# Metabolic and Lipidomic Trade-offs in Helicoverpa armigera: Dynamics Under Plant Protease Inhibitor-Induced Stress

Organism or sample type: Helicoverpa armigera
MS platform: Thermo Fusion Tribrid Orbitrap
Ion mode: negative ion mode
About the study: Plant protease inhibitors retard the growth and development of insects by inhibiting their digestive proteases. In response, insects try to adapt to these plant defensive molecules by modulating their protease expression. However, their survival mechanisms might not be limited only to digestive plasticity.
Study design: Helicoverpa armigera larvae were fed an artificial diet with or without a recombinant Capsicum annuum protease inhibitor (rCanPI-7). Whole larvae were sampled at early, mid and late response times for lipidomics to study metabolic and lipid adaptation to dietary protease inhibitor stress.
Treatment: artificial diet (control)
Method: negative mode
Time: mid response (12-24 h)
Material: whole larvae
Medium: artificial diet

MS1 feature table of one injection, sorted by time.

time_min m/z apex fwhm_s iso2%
11.77 586.499 2.2e4 7 -
11.77 861.595 1.9e4 11 -
11.77 794.573 1.5e4 11 -
11.77 742.616 1.3e4 11 -
11.77 670.565 1.1e4 23 -
11.77 888.536 1.0e4 11 -
11.77 972.519 9.9e3 9 -
11.80 798.614 3.0e4 16 -
11.80 846.549 2.9e4 11 -
11.80 805.544 2.9e4 7 -
11.80 1076.528 2.1e4 9 -
11.80 812.580 1.8e4 25 -
11.80 628.509 1.0e4 7 -
11.83 713.562 7.2e4 16 22
11.83 1008.541 5.4e4 11 18
11.83 862.537 3.9e4 7 -
11.83 805.537 2.8e4 23 -
11.83 786.611 2.2e4 13 -
11.83 1159.722 1.9e4 48 29
11.83 201.144 1.9e4 14 -
11.83 768.519 1.3e4 18 -
11.83 806.536 1.3e4 12 -
11.83 706.525 1.2e4 9 -
11.83 592.532 8.5e3 9 -
11.83 201.147 8.2e3 14 -
11.86 804.623 4.7e4 18 -
11.86 580.532 3.0e4 14 -
11.86 694.526 2.7e4 14 -
11.86 873.596 2.5e4 18 -
11.86 804.648 1.0e4 11 -
11.89 885.597 6.1e4 14 -
11.89 775.558 5.2e4 18 -
11.89 824.546 4.2e4 20 -
11.89 979.561 4.1e4 14 -
11.89 598.498 3.3e4 16 -
11.89 953.585 1.3e4 11 -
11.89 901.546 1.2e4 11 -
11.89 1047.550 1.0e4 7 -
11.89 860.649 9.0e3 12 -
11.89 884.608 8.4e3 14 -
11.89 600.495 8.3e3 14 -
11.92 726.505 4.7e4 7 -
11.92 833.555 3.4e4 14 29
11.92 829.628 2.7e4 11 -
11.92 701.515 1.7e4 16 -
11.92 257.176 1.1e4 36 -
11.95 754.569 5.5e4 5 -
11.95 930.507 2.6e4 37 -
11.95 439.417 9.9e3 9 -
11.95 859.560 8.8e3 14 -
11.95 562.521 8.6e3 14 -
12.01 726.511 5.4e4 12 -
12.01 828.625 5.3e4 16 -
12.01 831.641 3.7e4 16 -
12.01 207.648 3.0e4 21 -
12.01 837.753 1.0e4 18 -
12.01 200.599 9.2e3 12 -
12.04 924.597 5.3e4 34 -
12.04 847.582 3.4e4 28 -
12.04 719.545 2.3e4 9 -
12.04 347.172 2.2e4 12 -
12.04 207.898 1.3e4 25 -
12.04 207.651 1.3e4 27 -
12.04 207.901 8.6e3 18 -
12.07 831.547 4.3e4 23 -
12.07 561.490 3.8e4 16 -
12.07 830.536 2.6e4 25 -
12.07 703.578 2.0e4 14 -
12.07 914.555 1.3e4 32 -
12.07 823.530 1.1e4 23 -
12.07 535.474 1.1e4 11 -
12.07 207.775 9.8e3 14 -
12.10 606.548 2.5e4 18 -
12.10 718.542 2.4e4 14 -
12.10 960.550 1.2e4 14 -
12.13 818.638 7.2e4 14 -
12.13 834.603 6.5e4 25 -
12.13 800.628 5.8e4 16 -
12.13 467.411 4.1e4 12 -
12.13 714.546 3.0e4 16 -
12.13 663.522 2.8e4 14 -
12.13 744.596 2.8e4 14 -
12.13 618.524 1.9e4 16 -
12.13 848.587 1.8e4 32 -
12.13 728.590 1.3e4 14 -
12.13 637.506 1.2e4 14 -
12.13 572.433 9.9e3 16 -
12.13 733.590 9.6e3 14 -
12.13 799.561 8.7e3 27 -
12.16 796.586 7.2e4 25 20
12.16 820.548 6.5e4 19 -
12.16 716.579 6.1e4 34 -
12.16 807.626 4.8e4 16 -
12.16 858.721 2.4e4 18 -
12.16 687.471 1.5e4 23 -
12.16 866.544 1.3e4 14 -
12.16 672.580 1.3e4 20 -
12.16 705.556 1.1e4 14 -
12.19 678.530 5.6e4 16 -
12.19 720.541 3.2e4 16 -
